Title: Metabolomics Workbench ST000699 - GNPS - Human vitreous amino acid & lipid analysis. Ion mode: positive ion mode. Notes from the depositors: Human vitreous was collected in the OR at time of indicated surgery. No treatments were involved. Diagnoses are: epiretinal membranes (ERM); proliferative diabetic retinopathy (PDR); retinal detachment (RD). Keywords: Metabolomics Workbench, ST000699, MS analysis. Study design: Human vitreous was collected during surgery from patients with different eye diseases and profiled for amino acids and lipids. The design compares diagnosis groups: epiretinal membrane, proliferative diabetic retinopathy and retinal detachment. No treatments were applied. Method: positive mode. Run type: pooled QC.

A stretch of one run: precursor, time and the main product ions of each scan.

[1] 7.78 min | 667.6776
strong (>30%): 88.117 608.578 632.614 580.567 570.457 562.568
medium (5-30%): 277.096 370.371 650.416 562.533 537.386 537.409 102.129 607.556

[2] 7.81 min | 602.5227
strong (>30%): 88.113
medium (5-30%): 385.332 440.381 441.390 585.329 490.279 383.330 384.308
weak (<5%): 441.369 212.120 102.128 384.339 127.111 384.325 427.294

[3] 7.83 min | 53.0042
strong (>30%): 53.007
medium (5-30%): 53.099

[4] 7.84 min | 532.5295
strong (>30%): 515.410 329.214
medium (5-30%): 143.016 532.531 151.096 371.243
weak (<5%): 115.023 161.026 55.021 89.009 327.254 413.291 347.223 89.061 333.298 515.470 515.364 133.085

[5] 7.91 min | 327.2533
strong (>30%): 327.251
medium (5-30%): 57.071 266.989 127.111 98.986
weak (<5%): 224.975 174.992 251.040 152.062 215.031 156.129 153.068 215.021 251.057 168.056 233.037 59.064 228.090

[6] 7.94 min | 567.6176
strong (>30%): 88.112
medium (5-30%): 59.064 177.139 413.260 550.549

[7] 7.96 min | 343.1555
strong (>30%): 163.071 260.956
medium (5-30%): 105.037

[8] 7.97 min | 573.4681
strong (>30%): 573.471 384.317
medium (5-30%): 59.063 412.348 383.314 356.285
weak (<5%): 411.351 155.139 355.287 328.240 513.185 81.073 102.128 85.107 59.089 102.138 413.275 89.061

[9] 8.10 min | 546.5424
strong (>30%): 546.546 357.290 151.097 356.287 385.321
medium (5-30%): 384.318 355.284 383.313 529.374 89.060 333.302
weak (<5%): 347.315 427.304 385.259 133.086 328.255 329.259 327.251

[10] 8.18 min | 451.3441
strong (>30%): 451.339 59.063
medium (5-30%): 60.066 115.061 59.085
weak (<5%): 102.136 327.252 88.119 60.062

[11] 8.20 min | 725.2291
strong (>30%): 725.234
medium (5-30%): 59.063 413.270 335.121
weak (<5%): 602.882 616.784

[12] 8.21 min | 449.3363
strong (>30%): 59.063 449.339
weak (<5%): 389.008
